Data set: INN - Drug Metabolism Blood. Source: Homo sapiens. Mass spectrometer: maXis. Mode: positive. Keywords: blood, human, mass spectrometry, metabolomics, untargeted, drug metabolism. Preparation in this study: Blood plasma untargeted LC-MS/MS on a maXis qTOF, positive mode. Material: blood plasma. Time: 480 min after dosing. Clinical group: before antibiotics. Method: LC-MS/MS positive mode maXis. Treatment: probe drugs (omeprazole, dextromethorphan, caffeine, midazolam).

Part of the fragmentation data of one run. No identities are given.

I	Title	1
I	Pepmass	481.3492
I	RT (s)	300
(481.351,100);
(479.385,18);
(479.345,30);
(478.332,10);
(467.369,12);
(465.358,25);
(463.366,11);
(448.353,8);
(447.348,12);
(446.343,10);
(443.399,11);
(432.346,9);
(429.335,15);
(423.346,29);
(421.338,9);
(413.349,13);
(407.353,12);
(405.341,10);
(396.112,9);
(387.332,19);
(371.171,8);
(339.255,19);
(337.233,16);
(299.267,14);
(283.213,10);
(283.172,8);
(279.239,11);
(241.182,9);
(235.207,11);
(235.175,13);
(221.083,9);
(203.055,9);
(179.142,10);
(147.117,9);
(119.090,9);
(97.100,8)

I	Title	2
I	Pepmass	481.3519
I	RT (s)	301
(481.351,100);
(479.366,12);
(479.336,18);
(467.377,5);
(462.359,6);
(431.351,3);
(429.334,5);
(429.277,2);
(428.322,5);
(415.357,4);
(405.445,2);
(405.339,4);
(403.355,4);
(401.366,3);
(394.348,3);
(379.220,3);
(377.347,3);
(373.256,3);
(347.246,3);
(343.261,3);
(339.253,13);
(338.231,3);
(337.241,4);
(321.251,3);
(317.117,3);
(295.235,3);
(290.168,3);
(261.154,3);
(245.147,3);
(205.168,2);
(203.008,2);
(200.033,3);
(168.094,3);
(149.128,4);
(145.103,3);
(135.927,3)

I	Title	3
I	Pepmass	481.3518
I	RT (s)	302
(481.351,100);
(479.373,46);
(479.331,39);
(479.236,6);
(478.340,8);
(465.366,12);
(460.336,6);
(446.343,6);
(443.316,6);
(437.260,6);
(435.318,6);
(433.143,6);
(429.336,9);
(405.330,6);
(401.344,11);
(381.319,7);
(365.180,7);
(349.273,7);
(339.249,35);
(328.128,6);
(319.265,8);
(299.253,6);
(297.238,6);
(291.191,6);
(290.201,7);
(281.246,24);
(279.148,6);
(274.160,6);
(273.266,6);
(245.220,6);
(184.888,6);
(181.159,6);
(165.127,7);
(159.121,6);
(131.087,6);
(123.083,14)

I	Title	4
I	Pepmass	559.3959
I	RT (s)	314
(559.399,100);
(557.381,70);
(549.607,3);
(543.406,6);
(523.453,4);
(521.415,3);
(505.421,4);
(478.283,3);
(477.255,3);
(470.266,3);
(407.178,4);
(369.301,3);
(369.215,3);
(361.236,5);
(344.115,3);
(339.261,7);
(337.235,7);
(333.204,3);
(321.153,3);
(290.069,3);
(264.244,4);
(263.241,11);
(261.058,3);
(245.234,3);
(245.144,3);
(220.049,4);
(203.027,3);
(194.175,4);
(191.015,4);
(158.984,3);
(141.126,3);
(137.138,3);
(121.101,3);
(95.087,3);
(84.091,4);
(81.070,3)

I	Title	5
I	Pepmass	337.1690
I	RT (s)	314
(337.168,100);
(335.150,24);
(319.294,8);
(317.194,8);
(241.072,11);
(239.060,33);
(225.043,17);
(221.004,10);
(217.036,8);
(215.019,8);
(213.041,12);
(213.019,8);
(211.032,15);
(209.082,8);
(208.001,8);
(199.029,36);
(198.998,11);
(195.070,12);
(192.999,10);
(190.012,10);
(189.005,22);
(188.952,8);
(187.028,8);
(183.046,10);
(181.053,8);
(181.029,8);
(179.040,14);
(177.026,16);
(176.998,13);
(172.998,19);
(170.994,16);
(165.018,11);
(157.019,13);
(156.983,10);
(152.998,8);
(109.028,11)

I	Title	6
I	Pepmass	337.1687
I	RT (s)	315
(337.169,100);
(335.157,12);
(267.088,5);
(255.079,4);
(249.119,4);
(243.058,6);
(241.078,11);
(241.053,6);
(240.053,4);
(239.056,14);
(229.049,4);
(227.038,6);
(225.043,26);
(223.105,4);
(223.026,6);
(215.023,4);
(213.046,6);
(211.033,4);
(203.024,8);
(201.018,6);
(199.030,6);
(199.003,9);
(195.072,4);
(191.005,7);
(189.006,25);
(186.992,5);
(185.012,11);
(181.053,4);
(174.992,7);
(170.996,5);
(169.028,3);
(167.037,4);
(165.021,8);
(157.016,6);
(156.980,5);
(153.005,5)

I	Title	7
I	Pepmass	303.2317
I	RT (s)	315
(303.235,100);
(301.257,7);
(264.103,12);
(255.115,5);
(243.236,10);
(230.250,10);
(217.164,7);
(215.025,7);
(205.975,7);
(193.125,8);
(173.132,10);
(162.110,10);
(138.071,7);
(128.856,9);
(119.090,6);
(107.086,9);
(97.100,7)

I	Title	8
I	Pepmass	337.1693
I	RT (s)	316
(337.169,100);
(335.159,16);
(335.106,5);
(267.090,4);
(265.073,4);
(261.116,3);
(257.076,3);
(253.072,8);
(248.090,3);
(239.052,7);
(236.110,3);
(235.097,4);
(229.038,5);
(225.043,8);
(217.035,3);
(215.022,5);
(213.043,4);
(211.028,9);
(205.053,3);
(205.019,5);
(203.021,6);
(200.998,3);
(199.029,6);
(199.001,4);
(198.024,4);
(191.011,3);
(189.009,15);
(185.011,9);
(181.035,4);
(174.994,11);
(171.034,4);
(170.996,13);
(169.016,3);
(167.034,12);
(165.021,4);
(153.016,3)

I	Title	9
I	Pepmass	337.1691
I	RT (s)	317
(337.169,100);
(335.307,10);
(335.154,49);
(301.289,10);
(267.091,14);
(263.132,9);
(253.077,12);
(239.059,18);
(229.034,12);
(225.218,10);
(225.043,39);
(217.033,9);
(213.026,9);
(205.026,12);
(204.108,8);
(201.009,13);
(199.027,18);
(199.002,22);
(197.070,8);
(191.008,16);
(189.009,21);
(187.005,22);
(185.016,30);
(184.996,10);
(180.980,8);
(177.023,8);
(174.991,32);
(172.990,9);
(170.994,20);
(168.975,12);
(165.022,9);
(155.001,11);
(153.023,9);
(152.997,11);
(98.021,9);
(83.087,11)

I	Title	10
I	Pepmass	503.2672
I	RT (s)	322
(503.268,100);
(501.389,72);
(501.311,9);
(500.349,10);
(493.300,11);
(487.359,11);
(485.401,19);
(483.396,20);
(469.400,12);
(465.377,13);
(457.249,10);
(407.325,14);
(383.146,9);
(371.294,14);
(361.270,9);
(349.160,9);
(329.734,12);
(301.110,11);
(299.116,23);
(296.121,10);
(283.100,37);
(282.050,9);
(281.109,73);
(279.093,22);
(277.070,15);
(259.209,19);
(253.217,10);
(245.054,9);
(244.216,9);
(218.139,9);
(215.028,13);
(199.003,21);
(193.029,12);
(189.003,10);
(172.992,9);
(167.040,13)

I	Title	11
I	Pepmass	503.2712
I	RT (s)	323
(503.266,100);
(501.395,84);
(501.359,28);
(485.388,20);
(483.386,19);
(469.413,15);
(460.374,13);
(449.388,13);
(444.722,13);
(435.333,14);
(414.310,14);
(407.328,12);
(379.240,12);
(377.277,12);
(375.186,12);
(373.300,12);
(373.270,15);
(347.293,19);
(299.694,12);
(299.113,38);
(289.221,12);
(289.124,12);
(281.106,91);
(279.093,25);
(263.208,13);
(251.198,12);
(247.209,12);
(244.180,18);
(233.069,17);
(225.048,14);
(215.142,15);
(213.046,12);
(189.165,18);
(185.140,13);
(183.027,13);
(137.132,14)

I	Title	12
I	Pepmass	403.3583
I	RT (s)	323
(403.357,100);
(401.218,9);
(401.190,7);
(387.337,7);
(385.304,6);
(370.148,8);
(358.328,8);
(347.242,6);
(341.289,6);
(333.272,8);
(319.197,7);
(318.245,6);
(307.260,4);
(306.262,9);
(305.248,6);
(291.274,9);
(289.293,5);
(285.218,4);
(278.288,6);
(264.270,5);
(261.265,6);
(259.168,5);
(231.212,7);
(219.211,6);
(217.166,5);
(216.013,6);
(211.169,6);
(182.122,7);
(175.103,8);
(173.095,7);
(171.144,5);
(161.137,6);
(135.116,9);
(120.083,16);
(119.089,5);
(117.070,8)

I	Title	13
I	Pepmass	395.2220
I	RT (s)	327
(375.195,11);
(372.215,24);
(369.197,29);
(368.199,15);
(367.199,39);
(361.312,14);
(358.325,13);
(356.202,11);
(354.187,13);
(351.194,43);
(350.191,16);
(349.190,96);
(335.178,11);
(333.179,35);
(332.186,19);
(331.179,100);
(315.165,29);
(313.167,45);
(311.144,13);
(283.125,12);
(231.067,18);
(211.080,11);
(209.086,21);
(207.067,11);
(203.035,26);
(195.072,17);
(193.019,13);
(191.006,13);
(189.022,11);
(184.989,18);
(176.993,12);
(173.012,15);
(170.996,18);
(169.028,10);
(158.997,18);
(141.000,15)

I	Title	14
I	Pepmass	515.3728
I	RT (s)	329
(515.372,100);
(513.356,56);
(499.386,3);
(473.385,3);
(465.373,4);
(459.380,4);
(449.416,2);
(303.234,5);
(301.214,3);
(291.205,3);
(281.256,4);
(273.187,3);
(271.171,4);
(265.175,5);
(263.241,3);
(263.164,3);
(261.150,4);
(257.254,3);
(248.178,5);
(247.167,4);
(245.151,7);
(238.160,3);
(237.148,8);
(236.139,4);
(235.133,28);
(233.116,19);
(233.081,3);
(220.153,3);
(217.089,2);
(215.163,3);
(213.148,3);
(199.175,4);
(165.133,3);
(163.150,4);
(141.093,3);
(97.100,4)

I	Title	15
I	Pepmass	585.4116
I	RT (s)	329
(585.414,71);
(583.392,10);
(583.260,11);
(567.335,2);
(565.384,4);
(505.283,3);
(499.164,2);
(443.356,2);
(434.349,2);
(397.164,2);
(365.270,2);
(365.030,2);
(362.237,28);
(361.235,100);
(359.212,4);
(337.229,2);
(327.230,4);
(303.155,3);
(298.132,3);
(289.187,4);
(279.239,3);
(278.181,2);
(189.167,2)

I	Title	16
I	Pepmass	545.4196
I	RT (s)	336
(545.414,100);
(543.405,97);
(542.539,8);
(542.383,17);
(529.402,12);
(527.500,9);
(527.422,7);
(525.451,9);
(508.302,9);
(507.428,8);
(507.305,9);
(506.439,20);
(505.285,12);
(488.415,9);
(472.342,7);
(471.434,10);
(377.277,8);
(327.283,7);
(300.265,9);
(289.225,7);
(281.246,11);
(280.233,8);
(264.251,13);
(263.238,11);
(261.178,7);
(227.206,9);
(226.187,7);
(207.208,7);
(203.071,7);
(195.106,9);
(161.133,13);
(143.085,9);
(142.133,7);
(139.115,7);
(119.084,12);
(97.101,14)

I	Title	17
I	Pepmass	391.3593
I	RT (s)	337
(391.359,100);
(389.392,8);
(389.352,8);
(389.302,19);
(388.941,6);
(333.179,9);
(322.277,6);
(321.279,7);
(319.232,7);
(307.285,7);
(305.176,9);
(294.257,7);
(279.227,15);
(263.276,14);
(251.199,8);
(245.228,5);
(208.123,6);
(207.261,7);
(195.137,6);
(184.091,16);
(167.106,9);
(165.164,9);
(123.119,38);
(81.065,10)

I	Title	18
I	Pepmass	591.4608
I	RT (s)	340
(591.463,100);
(589.551,11);
(589.441,31);
(588.560,21);
(577.482,23);
(576.455,10);
(575.466,38);
(573.449,19);
(559.475,22);
(557.467,27);
(543.321,10);
(522.455,9);
(463.382,10);
(435.349,14);
(421.363,13);
(417.366,7);
(405.377,11);
(403.356,12);
(391.361,18);
(389.347,9);
(375.365,18);
(346.115,7);
(340.253,13);
(339.250,22);
(319.235,7);
(317.239,9);
(316.200,9);
(307.117,11);
(293.262,8);
(291.230,8);
(279.231,25);
(277.218,23);
(203.131,22);
(169.126,11);
(121.101,11);
(95.086,7)

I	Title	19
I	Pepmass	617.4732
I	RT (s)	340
(617.474,100);
(615.576,3);
(615.459,96);
(615.367,4);
(615.106,3);
(614.444,10);
(613.429,2);
(613.152,2);
(579.355,2);
(578.336,3);
(573.732,2);
(570.739,2);
(534.316,2);
(465.205,3);
(340.258,2);
(337.233,13);
(335.228,5);
(315.130,2);
(300.262,2);
(299.261,5);
(299.199,3);
(282.256,3);
(281.255,2);
(273.132,2);
(199.090,2);
(193.092,2);
(192.032,2);
(171.990,2)

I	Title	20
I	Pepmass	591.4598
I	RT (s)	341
(591.460,100);
(589.449,26);
(588.550,13);
(587.556,4);
(578.479,5);
(577.488,29);
(576.474,6);
(575.469,9);
(572.407,4);
(559.475,18);
(557.463,7);
(541.461,5);
(509.303,4);
(461.364,7);
(419.356,4);
(417.342,4);
(405.379,11);
(403.364,5);
(399.339,5);
(391.361,15);
(340.250,18);
(339.256,23);
(321.135,4);
(297.252,5);
(295.232,4);
(279.238,13);
(277.227,6);
(263.239,6);
(261.227,4);
(245.226,5);
(183.138,4);
(167.114,5);
(163.150,4);
(149.132,4);
(139.112,4);
(137.133,4)

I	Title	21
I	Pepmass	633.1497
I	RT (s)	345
(633.154,100);
(631.551,9);
(631.453,23);
(630.234,9);
(629.523,7);
(629.416,6);
(615.452,8);
(613.436,9);
(595.492,6);
(583.256,6);
(560.456,6);
(479.222,6);
(465.397,8);
(433.207,7);
(433.088,7);
(373.100,11);
(372.125,9);
(364.172,6);
(356.077,12);
(355.071,14);
(354.136,6);
(345.097,7);
(344.111,7);
(343.100,17);
(339.250,7);
(337.165,9);
(336.206,6);
(332.111,24);
(331.109,34);
(313.163,7);
(305.100,8);
(299.144,6);
(297.089,7);
(283.034,6);
(222.085,6);
(140.073,6)

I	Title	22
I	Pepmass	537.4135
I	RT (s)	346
(537.413,100);
(535.426,3);
(535.388,2);
(535.353,2);
(534.454,2);
(534.367,2);
(534.296,2);
(465.371,2);
(415.349,1);
(413.340,1);
(364.180,1);
(343.212,2);
(340.252,5);
(339.253,30);
(339.194,2);
(321.233,2);
(319.234,3);
(319.202,2);
(311.295,3);
(299.256,2);
(282.280,2);
(277.228,3);
(264.181,2);
(261.143,6);
(259.128,2);
(256.267,2);
(223.171,2);
(213.173,2);
(209.158,1);
(203.185,2);
(165.023,2);
(161.139,2);
(149.076,1);
(142.060,2);
(117.988,3);
(115.041,2)

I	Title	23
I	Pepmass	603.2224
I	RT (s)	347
(603.221,61);
(601.484,15);
(601.428,11);
(600.467,21);
(592.547,7);
(583.239,18);
(582.488,8);
(561.249,7);
(559.246,36);
(551.407,8);
(546.482,7);
(541.214,8);
(511.386,7);
(467.310,8);
(353.113,14);
(339.250,18);
(335.104,43);
(328.289,7);
(322.122,15);
(321.238,9);
(321.119,16);
(317.097,17);
(310.123,8);
(310.095,7);
(309.124,100);
(300.143,12);
(295.108,18);
(292.122,19);
(291.112,50);
(289.097,9);
(261.151,7);
(255.112,12);
(253.145,8);
(231.110,8);
(196.103,7);
(185.013,8)

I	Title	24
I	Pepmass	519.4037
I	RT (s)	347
(519.407,81);
(517.384,20);
(517.322,3);
(516.366,3);
(505.420,2);
(503.411,10);
(498.961,2);
(401.352,2);
(392.371,2);
(391.283,5);
(381.309,2);
(378.268,9);
(377.268,10);
(377.229,2);
(331.300,2);
(321.250,3);
(309.240,3);
(305.244,4);
(304.237,13);
(303.232,33);
(295.222,2);
(287.276,2);
(286.319,2);
(251.200,2);
(247.176,3);
(240.165,6);
(239.165,100);
(237.224,2);
(237.148,8);
(191.187,3);
(173.143,2);
(139.112,3);
(119.085,2);
(111.122,3);
(97.101,4);
(95.084,3)

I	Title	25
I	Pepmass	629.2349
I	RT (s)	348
(629.233,54);
(627.399,10);
(626.446,7);
(615.454,16);
(584.308,7);
(556.457,10);
(537.543,9);
(503.269,7);
(494.197,9);
(487.255,8);
(447.221,8);
(433.275,10);
(427.401,8);
(419.389,7);
(372.080,8);
(371.107,7);
(362.156,7);
(359.261,8);
(357.151,7);
(343.101,43);
(342.111,7);
(337.165,11);
(332.107,11);
(331.104,100);
(315.150,10);
(306.106,7);
(299.145,15);
(296.118,7);
(284.112,15);
(283.111,14);
(267.010,13);
(239.035,7);
(211.087,10);
(167.179,7);
(159.009,7);
(157.806,9)

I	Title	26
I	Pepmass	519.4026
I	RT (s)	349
(519.402,100);
(517.388,10);
(505.422,4);
(503.405,4);
(486.392,2);
(469.408,3);
(377.271,3);
(321.238,2);
(304.238,5);
(303.233,25);
(264.180,2);
(241.175,3);
(240.168,15);
(239.164,94);
(237.151,7);
(165.089,2)

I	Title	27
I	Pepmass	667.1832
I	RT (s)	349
(667.188,17);
(665.481,22);
(665.030,9);
(664.468,11);
(664.150,17);
(663.161,29);
(663.121,9);
(653.391,9);
(643.579,14);
(641.229,11);
(639.177,9);
(632.932,8);
(632.162,26);
(631.162,100);
(630.078,9);
(622.213,9);
(590.280,10);
(583.190,9);
(574.160,10);
(556.276,9);
(533.277,8);
(529.135,8);
(499.109,11);
(436.385,8);
(428.163,8);
(355.836,9);
(325.215,13);
(300.127,8);
(213.053,8);
(203.130,8);
(199.018,8);
(193.159,10);
(185.011,10);
(184.096,14);
(155.011,8);
(153.994,10)

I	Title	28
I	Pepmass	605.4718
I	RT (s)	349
(605.476,58);
(603.423,14);
(603.335,7);
(603.236,14);
(602.444,7);
(569.452,16);
(568.383,7);
(567.223,6);
(561.361,8);
(560.242,7);
(548.353,6);
(535.457,8);
(519.019,6);
(495.017,6);
(421.342,6);
(420.761,7);
(398.354,8);
(366.155,8);
(342.305,7);
(339.250,7);
(337.167,6);
(336.225,9);
(335.156,6);
(335.105,6);
(322.116,6);
(321.126,17);
(309.123,100);
(291.116,16);
(284.813,6);
(277.099,8);
(229.198,8);
(207.022,8);
(183.964,7);
(170.999,9);
(165.057,8);
(156.152,8)

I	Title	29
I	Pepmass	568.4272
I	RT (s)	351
(568.425,96);
(566.457,39);
(566.385,49);
(565.564,100);
(565.445,75);
(565.211,42);
(550.397,34);
(533.469,43);
(493.428,35);
(477.378,38);
(420.328,37);
(382.339,34);
(347.334,49);
(339.252,33);
(338.269,58);
(328.302,45);
(311.311,35);
(310.314,99);
(307.240,33);
(289.294,37);
(285.217,38);
(284.296,33);
(282.278,71);
(251.199,34);
(247.927,35);
(233.197,33);
(209.136,33);
(185.128,38);
(178.073,37);
(173.149,32);
(171.116,49);
(159.119,44);
(146.107,40);
(134.109,71);
(133.103,51);
(86.120,40)

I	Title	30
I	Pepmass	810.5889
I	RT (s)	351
(808.575,5);
(807.572,3);
(806.569,3);
(185.079,9);
(184.075,100)

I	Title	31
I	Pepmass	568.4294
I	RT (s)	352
(566.621,69);
(566.561,31);
(565.567,53);
(565.447,96);
(551.496,32);
(547.428,41);
(533.452,59);
(515.476,37);
(474.361,30);
(409.392,42);
(349.251,39);
(339.257,100);
(327.336,61);
(320.226,36);
(313.278,31);
(311.182,37);
(310.311,48);
(299.308,61);
(287.184,36);
(282.278,75);
(279.231,35);
(271.230,39);
(242.845,31);
(213.162,30);
(197.139,36);
(194.999,33);
(184.891,38);
(183.121,37);
(175.148,55);
(158.111,46);
(157.109,42);
(150.127,30);
(149.134,44);
(136.123,31);
(119.086,63);
(83.085,32)

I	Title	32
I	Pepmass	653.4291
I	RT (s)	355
(651.415,25);
(650.453,8);
(621.455,11);
(619.429,11);
(615.396,12);
(595.485,8);
(395.158,8);
(394.199,34);
(393.198,34);
(392.205,23);
(391.200,100);
(391.125,13);
(390.200,7);
(389.184,12);
(378.170,11);
(375.191,17);
(374.196,18);
(373.191,46);
(371.172,23);
(342.166,10);
(337.166,8);
(337.143,9);
(305.101,10);
(303.094,8);
(285.092,8);
(283.125,8);
(279.228,10);
(273.065,8);
(237.078,10);
(224.054,8);
(223.095,7);
(187.009,11);
(185.018,8);
(172.988,13);
(170.998,16);
(156.977,7)

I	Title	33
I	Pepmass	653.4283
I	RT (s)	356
(653.427,30);
(651.525,8);
(651.413,10);
(651.263,4);
(650.404,6);
(621.435,5);
(619.437,5);
(487.371,5);
(449.300,5);
(395.211,6);
(394.190,13);
(393.194,37);
(392.198,23);
(391.198,100);
(391.055,5);
(390.189,5);
(376.184,5);
(375.181,19);
(373.190,30);
(371.175,15);
(343.138,4);
(341.126,4);
(317.283,6);
(303.097,4);
(299.266,6);
(265.055,4);
(257.040,4);
(255.051,4);
(251.131,6);
(233.054,4);
(231.067,5);
(213.041,4);
(204.023,4);
(171.999,4);
(163.150,4);
(130.057,4)

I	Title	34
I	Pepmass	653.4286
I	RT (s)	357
(653.425,67);
(651.417,18);
(613.153,6);
(609.515,5);
(603.443,6);
(589.373,6);
(576.145,7);
(506.361,6);
(451.293,5);
(440.382,7);
(394.198,20);
(393.198,39);
(392.207,15);
(391.200,100);
(391.109,5);
(390.832,6);
(389.186,14);
(379.181,5);
(377.190,5);
(375.183,12);
(374.193,5);
(373.187,34);
(372.174,13);
(371.172,11);
(365.154,5);
(324.813,5);
(269.108,5);
(265.261,6);
(265.028,6);
(241.074,5);
(230.044,5);
(221.011,5);
(175.140,5);
(172.988,6);
(170.997,11);
(115.078,6)

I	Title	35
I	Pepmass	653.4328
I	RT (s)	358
(653.432,53);
(651.414,7);
(650.434,6);
(627.396,5);
(621.286,5);
(619.442,5);
(611.381,5);
(591.388,5);
(590.475,5);
(413.244,5);
(394.194,12);
(393.198,33);
(392.191,14);
(391.198,100);
(389.195,14);
(375.181,13);
(374.201,5);
(373.188,28);
(372.177,6);
(371.174,16);
(339.346,5);
(313.294,5);
(312.134,5);
(270.076,7);
(263.052,5);
(262.041,6);
(261.062,5);
(255.060,6);
(253.109,7);
(228.064,5);
(227.042,5);
(197.006,5);
(189.004,5);
(178.908,5);
(175.111,6);
(119.993,5)

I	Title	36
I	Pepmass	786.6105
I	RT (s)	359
(786.601,15);
(784.587,29);
(783.573,6);
(782.561,7);
(620.498,3);
(619.491,9);
(185.077,7);
(184.075,100);
(124.999,2)

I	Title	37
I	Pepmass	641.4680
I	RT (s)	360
(641.471,100);
(639.595,8);
(639.453,25);
(639.403,29);
(627.436,8);
(623.460,8);
(604.347,8);
(602.330,8);
(597.397,9);
(593.379,7);
(571.372,7);
(560.465,8);
(558.305,6);
(522.159,11);
(491.263,6);
(474.254,7);
(467.313,7);
(457.360,17);
(417.221,7);
(365.272,9);
(362.243,17);
(361.233,72);
(359.260,6);
(359.220,6);
(341.300,7);
(334.992,9);
(330.995,7);
(325.896,8);
(284.814,8);
(266.958,7);
(158.963,6);
(151.153,7);
(133.086,7);
(119.086,8);
(119.025,8);
(80.941,8)

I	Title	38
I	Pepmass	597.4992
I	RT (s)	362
(595.570,15);
(594.484,49);
(594.405,16);
(580.501,21);
(579.502,78);
(577.480,29);
(562.509,28);
(561.484,100);
(555.307,15);
(516.265,15);
(514.483,15);
(438.416,21);
(437.394,23);
(420.393,17);
(419.358,23);
(389.331,17);
(362.936,17);
(319.223,34);
(317.210,24);
(301.214,28);
(300.266,17);
(299.265,35);
(283.267,18);
(281.247,56);
(280.233,16);
(279.231,43);
(263.241,64);
(246.238,15);
(197.152,15);
(189.113,17);
(185.078,19);
(171.103,24);
(133.110,15);
(130.886,15);
(95.089,23);
(81.070,18)

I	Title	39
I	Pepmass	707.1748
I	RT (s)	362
(707.170,100);
(705.530,5);
(704.471,5);
(703.587,3);
(694.336,4);
(664.457,4);
(663.588,3);
(644.420,3);
(620.504,3);
(609.062,3);
(563.543,4);
(445.119,3);
(439.202,3);
(420.803,3);
(374.072,4);
(373.100,6);
(371.105,6);
(360.994,3);
(359.966,3);
(359.062,3);
(356.069,4);
(355.070,6);
(341.022,3);
(312.158,4);
(301.052,3);
(281.994,3);
(270.988,4);
(227.040,4);
(225.041,3);
(212.155,3);
(208.038,3);
(200.954,3);
(184.075,9);
(167.057,3);
(149.046,3);
(145.097,3)

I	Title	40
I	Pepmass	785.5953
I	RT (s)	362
(785.592,7);
(783.571,7);
(782.567,10);
(723.491,2);
(620.496,2);
(619.488,4);
(185.079,5);
(184.075,100);
(146.985,3)
